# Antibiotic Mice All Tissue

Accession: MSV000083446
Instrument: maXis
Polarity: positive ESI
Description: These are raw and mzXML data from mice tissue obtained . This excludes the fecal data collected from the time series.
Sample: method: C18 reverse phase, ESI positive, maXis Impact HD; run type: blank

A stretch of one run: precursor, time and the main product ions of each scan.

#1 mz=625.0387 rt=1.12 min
331.9559 3
393.9692 4
455.9865 4
475.9913 2
477.9852 5
540.0062 14
541.0140 3
558.0187 4
622.0290 100
623.0316 26

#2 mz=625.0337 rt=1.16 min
393.9688 5
413.9749 3
455.9851 4
475.9893 2
477.9916 6
540.0070 14
541.0057 4
558.0147 4
622.0283 100
623.0328 23

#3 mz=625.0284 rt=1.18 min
331.9537 3
393.9699 4
413.9822 2
415.9734 2
455.9893 3
475.9951 3
477.9908 6
540.0046 14
541.0086 3
558.0187 4
622.0306 100
623.0323 23

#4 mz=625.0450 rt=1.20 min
331.9523 2
393.9702 3
415.9740 2
455.9897 3
477.9907 7
540.0048 17
541.0118 2
558.0124 4
622.0278 100
623.0286 23

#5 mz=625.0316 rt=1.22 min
331.9521 2
393.9695 4
413.9785 3
415.9715 3
475.9933 3
477.9915 7
540.0068 13
541.0050 2
558.0176 4
622.0292 100
623.0335 24

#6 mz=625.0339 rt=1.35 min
393.9702 4
413.9724 2
415.9731 4
455.9851 3
475.9964 4
477.9883 7
540.0051 15
541.0071 3
558.0182 5
622.0309 100
623.0325 23

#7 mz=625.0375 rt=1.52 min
289.9453 2
351.9639 2
393.9722 4
413.9834 3
415.9770 4
455.9891 4
475.9992 3
477.9965 6
478.9900 2
540.0086 17
541.0131 3
558.0180 6
622.0331 100
623.0370 27

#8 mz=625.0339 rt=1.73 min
393.9706 3
413.9722 4
415.9731 2
455.9844 3
475.9923 4
477.9860 6
540.0056 14
541.0020 3
558.0103 5
622.0266 100
623.0283 28

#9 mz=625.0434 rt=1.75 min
393.9678 3
415.9701 3
455.9914 3
477.9865 8
540.0064 17
558.0168 6
622.0288 100
623.0319 24

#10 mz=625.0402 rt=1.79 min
331.9529 2
393.9715 4
413.9739 2
455.9893 4
475.9879 3
477.9861 6
540.0046 17
541.0060 5
558.0170 5
622.0273 100
623.0301 30

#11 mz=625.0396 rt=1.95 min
393.9721 3
413.9736 2
415.9758 3
475.9928 3
477.9871 6
540.0056 13
558.0197 4
622.0304 100
623.0323 25

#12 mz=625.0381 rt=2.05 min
393.9691 3
415.9756 2
455.9875 3
475.9950 3
477.9906 6
540.0048 15
558.0153 5
622.0279 100
623.0312 27

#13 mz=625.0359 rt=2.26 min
331.9569 3
393.9732 3
415.9706 3
455.9916 3
475.9938 3
477.9903 6
540.0064 17
541.0067 4
558.0161 5
622.0292 100
623.0312 26

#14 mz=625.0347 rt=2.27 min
393.9679 4
413.9780 2
415.9714 2
455.9905 2
457.9832 2
475.9909 4
477.9908 8
478.9868 2
540.0081 13
541.0101 4
558.0189 4
621.9331 2
622.0287 100
623.0312 30

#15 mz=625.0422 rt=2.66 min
331.9270 3
331.9538 3
393.9509 2
413.9549 3
413.9948 2
455.9759 3
475.9749 3
477.9744 6
478.0099 3
540.0128 14
540.9875 2
541.0192 3
558.0017 5
622.0081 100
623.0098 25

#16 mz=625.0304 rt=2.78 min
393.9698 3
415.9657 3
475.9921 4
477.9902 5
540.0049 14
541.0073 4
558.0151 5
622.0305 100
623.0333 26

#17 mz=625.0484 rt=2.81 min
331.9550 2
393.9705 4
413.9765 2
415.9731 2
455.9867 4
475.9889 3
477.9920 6
540.0064 15
541.0146 3
558.0201 5
622.0301 100
623.0345 21

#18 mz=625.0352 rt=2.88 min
393.9693 2
413.9753 3
455.9794 3
475.9960 2
477.9864 5
540.0075 12
558.0101 4
622.0266 100
623.0298 24

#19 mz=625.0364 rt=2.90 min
331.9514 2
393.9697 5
413.9755 4
415.9748 3
455.9868 3
475.9922 4
477.9864 7
540.0053 17
541.0095 3
558.0159 4
622.0300 100
623.0325 27

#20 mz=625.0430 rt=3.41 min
393.9713 3
413.9799 3
415.9734 2
455.9890 3
475.9937 3
477.9924 8
540.0079 15
541.0102 3
558.0121 5
622.0293 100
623.0304 22

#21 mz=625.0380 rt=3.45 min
269.9391 2
393.9735 5
413.9836 2
415.9803 3
455.9953 4
476.0063 4
477.9977 8
540.0111 17
541.0146 3
558.0209 4
622.0350 100
623.0378 25

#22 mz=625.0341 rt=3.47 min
393.9719 5
415.9679 3
455.9927 3
475.9933 3
477.9896 6
540.0049 15
541.0076 2
558.0219 4
622.0309 100
623.0328 28

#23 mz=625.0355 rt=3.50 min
331.9556 3
351.9644 3
393.9731 3
413.9813 3
455.9907 3
475.9932 5
477.9935 7
540.0048 15
541.0145 3
558.0206 6
622.0300 100
623.0356 27

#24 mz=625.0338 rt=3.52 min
393.9689 4
413.9759 3
415.9714 2
455.9873 3
475.9913 5
477.9864 7
540.0069 15
541.0092 3
558.0240 4
622.0285 100
623.0298 25

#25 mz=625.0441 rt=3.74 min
393.9680 3
413.9732 2
415.9749 4
455.9873 4
475.9947 4
477.9912 9
478.9987 2
540.0051 17
541.0089 3
558.0199 4
622.0309 100
623.0328 25

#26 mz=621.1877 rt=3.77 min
125.9919 9
289.9466 5
331.9567 14
333.9495 6
351.9568 8
353.9535 5
354.9439 5
393.9717 24
413.9763 16
415.9694 21
455.9916 20
457.9762 7
475.9957 26
477.9881 40
478.9889 9
540.0089 100
541.0082 11
558.0173 38

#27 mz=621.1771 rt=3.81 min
269.9355 4
274.9289 5
331.9477 7
351.9630 6
353.9566 5
393.9700 22
413.9762 12
415.9672 9
455.9896 21
457.9854 6
475.9922 19
476.9991 4
477.9297 5
477.9863 31
478.9852 5
540.0054 100
541.0068 12
558.0106 26

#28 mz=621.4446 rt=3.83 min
274.9283 4
289.9381 10
331.9533 10
333.9489 5
351.9568 9
353.9531 5
393.9693 19
413.9766 14
415.9722 13
455.9905 10
475.9934 20
477.9893 38
478.9904 7
538.0198 4
540.0073 100
541.0062 11
558.0168 27
559.0210 5

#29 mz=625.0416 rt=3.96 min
331.9504 2
351.9582 2
393.9676 3
415.9684 3
455.9848 3
475.9895 3
477.9874 7
540.0057 15
541.0046 3
558.0137 4
622.0275 100
623.0299 26

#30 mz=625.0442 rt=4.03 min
269.9352 2
331.9533 3
351.9621 2
393.9744 3
413.9735 2
455.9895 2
475.9942 3
477.9908 5
540.0113 12
541.0049 4
558.0178 4
622.0303 100
623.0321 22

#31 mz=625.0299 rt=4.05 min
289.9421 2
393.9694 5
413.9767 2
415.9739 3
455.9883 5
475.9917 5
477.9937 6
540.0056 19
541.0057 3
558.0142 6
622.0302 100
623.0339 24

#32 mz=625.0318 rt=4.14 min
331.9521 2
393.9722 3
413.9822 4
415.9689 2
475.9938 3
477.9895 7
540.0049 14
541.0071 3
558.0223 4
622.0306 100
623.0332 23

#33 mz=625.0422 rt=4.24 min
331.9532 3
393.9668 2
413.9775 2
455.9872 3
475.9990 3
477.9969 5
540.0062 14
541.0104 2
558.0257 4
622.0306 100
623.0320 26

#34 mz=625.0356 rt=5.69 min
289.9431 2
353.9585 2
393.9662 3
413.9704 3
415.9725 3
475.9967 4
477.9885 6
540.0036 17
541.0109 3
558.0154 4
622.0308 100
623.0355 25

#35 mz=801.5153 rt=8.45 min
146.9622 6
146.9814 12
147.1156 5
149.1303 5
184.0723 100
185.0744 6
191.0412 5
338.2747 7
520.2258 5
621.4741 9
762.4454 7

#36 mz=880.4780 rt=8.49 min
109.0964 7
145.0994 7
184.0645 11
240.0991 6
267.9915 8
283.0159 29
283.9915 12
284.9095 7
286.2407 6
289.9825 14
305.9779 100
306.9867 15
341.0356 6
376.2292 7
604.5283 8
781.5657 7
818.4630 7
880.4756 23

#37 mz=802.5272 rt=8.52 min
125.0025 5
146.9816 20
184.0723 100
185.0774 11
228.0809 3
283.9988 4
293.2282 3
465.2346 3
599.4908 6
621.4800 4
622.4986 5
623.4847 5
745.4749 4
747.4954 3
759.5913 3

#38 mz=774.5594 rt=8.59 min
146.9751 8
153.1300 6
164.0156 7
173.9674 5
184.0710 100
185.0730 6
264.2672 7
337.2727 35
338.2778 17
385.2788 6

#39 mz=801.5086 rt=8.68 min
86.0956 6
131.0495 4
146.9807 18
149.1322 5
184.0728 100
337.2668 6
385.2765 6
524.3331 4
599.2549 4
621.4741 10
621.5094 10
622.4763 7
745.4456 9
746.3125 4
746.4623 4

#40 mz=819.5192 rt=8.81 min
79.0501 3
129.0515 3
131.0855 4
146.9794 8
184.0722 100
185.0733 3
283.9984 10
337.2190 4
337.2729 60
338.2778 12
339.2905 4
385.2713 24
386.2725 9
520.5060 3
621.4835 3
760.4745 3
800.5790 3
817.5599 3

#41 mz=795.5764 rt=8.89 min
146.9784 10
161.1305 6
175.1547 6
184.0728 100
185.0784 8
239.2534 9
270.2330 6
312.2547 7
337.2774 14
457.2234 8
478.3385 9
503.3623 7
623.4734 6
651.5419 23
652.5194 9
780.5584 6
781.5479 6
793.4880 6

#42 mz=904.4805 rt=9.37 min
104.1089 10
184.0699 18
267.9969 9
269.0054 11
283.9964 44
285.0013 10
289.9930 8
305.9792 100
306.9867 17
307.9968 8
341.3079 10
563.2620 8
600.2179 9
600.5175 8
601.5091 9
606.2946 9
628.5392 8
904.4777 16

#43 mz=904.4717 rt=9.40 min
177.1101 7
184.0720 24
220.0363 8
265.2682 6
283.9980 22
284.9970 6
285.9959 7
305.9792 100
306.9892 7
322.0172 7
323.0189 9
405.2062 6
491.2353 6
601.5267 9
603.5231 9
627.5128 6
648.4940 6
904.4815 20

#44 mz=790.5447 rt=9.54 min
109.0999 3
162.9104 4
184.0368 5
184.0718 100
185.0781 7
186.0752 11
191.1529 4
247.2397 6
309.2499 5
337.2725 11
338.2960 3
340.2959 4
425.3335 3
457.2162 4
605.5480 3
651.5184 12
748.4780 4
787.5798 6

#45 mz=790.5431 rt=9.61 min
146.9646 6
164.0087 11
184.0424 9
184.0735 100
185.0701 17
255.1441 7
309.2477 8
337.2734 40
338.2654 12
338.2956 5
603.5036 5
651.5085 10
702.4966 6
788.5394 7
788.6480 7

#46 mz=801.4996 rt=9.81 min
85.0601 8
125.0033 7
146.9812 15
169.0952 5
184.0448 6
184.0742 100
185.0814 7
247.2395 6
283.9986 5
335.2676 7
339.2592 5
339.2937 6
599.4974 7
621.4977 8
622.4913 6
745.4813 5

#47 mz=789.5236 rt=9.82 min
109.1013 4
117.0928 3
120.9398 3
120.9727 3
157.0974 3
164.0065 11
167.0658 3
184.0435 4
184.0727 100
185.0748 13
186.0781 3
222.1173 3
273.2264 3
287.8441 4
335.2569 3
337.2785 7
457.2257 3
652.5337 3

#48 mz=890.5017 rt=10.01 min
135.0782 10
145.0958 7
195.0011 7
264.2685 6
285.7971 7
385.2658 20
386.2801 17
387.2709 17
407.2586 14
425.2386 6
487.2242 17
505.1736 13
505.2305 100
506.2332 61
545.1579 6
579.2743 6
584.1979 6
890.4977 14

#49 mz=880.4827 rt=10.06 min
79.0543 5
105.0811 6
139.0717 5
171.1151 6
173.0142 5
184.0745 10
208.1032 5
268.0055 11
283.9940 8
293.2197 8
294.2307 5
303.9893 6
305.9723 22
306.9799 9
326.0113 5
385.2728 100
386.2825 5
604.5242 10

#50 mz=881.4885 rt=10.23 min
129.0643 4
131.0912 3
143.0664 3
145.0999 3
155.0122 3
157.1065 3
184.0726 3
185.1355 4
197.1295 3
207.9939 5
237.1706 3
283.9604 3
283.9978 3
305.9780 17
306.9597 3
385.2747 100
386.2722 24
562.2727 3

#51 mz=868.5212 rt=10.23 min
171.1151 6
183.0751 5
184.0750 6
187.1441 5
248.9542 6
283.2283 5
311.2404 9
341.3276 5
367.2637 7
385.2739 100
386.2712 41
506.1385 5
546.2305 7
623.4735 5
831.4503 6
866.6777 13

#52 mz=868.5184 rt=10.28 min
135.1190 6
175.1470 6
184.0686 6
199.1492 7
247.1614 10
269.2306 10
317.2397 5
339.2937 6
363.2933 5
385.2704 100
386.2688 20
386.3033 8
387.2675 9
416.1203 5
628.5498 10
838.4671 5
849.4437 7
866.6665 12

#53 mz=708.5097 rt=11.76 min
184.0704 10
439.2149 17
495.2663 100
496.2501 22
496.2839 29
497.2842 11
551.2203 9
551.3298 93
552.3299 38
607.2935 12
607.3958 97
608.4016 49
608.4670 11
609.4089 16
663.4068 12
663.4767 64
663.5637 11
664.4837 34

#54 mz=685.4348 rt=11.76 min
132.1052 7
222.8458 7
316.1698 6
685.4439 100

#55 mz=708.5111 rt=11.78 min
134.9993 2
184.0647 2
439.2006 19
440.2020 3
495.2629 77
496.2688 25
497.2760 4
551.2516 6
551.3246 100
552.3298 48
553.3367 8
607.3877 92
608.3942 35
609.3932 14
663.4503 60
664.4564 23
665.4545 6
708.5075 2

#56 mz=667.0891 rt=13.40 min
183.0207 2
236.0026 2
449.7092 3
475.7446 2
516.7134 3
540.0033 12
558.0122 8
622.0276 100
623.0379 20

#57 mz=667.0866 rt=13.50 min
136.0746 5
263.1531 5
282.8859 4
331.9595 4
345.0829 4
394.3759 5
398.7652 6
398.9786 4
458.3528 4
488.3770 4
540.0163 14
546.0193 5
558.0869 5
572.8561 5
591.0748 4
622.0274 100
623.0303 18
624.0193 4

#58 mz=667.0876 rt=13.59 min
84.9567 4
104.0542 4
129.1040 4
413.9369 4
464.3051 5
484.8638 5
522.7946 4
539.9961 14
541.3849 3
558.0208 4
575.1589 4
622.0307 100
622.9752 4
623.0312 15
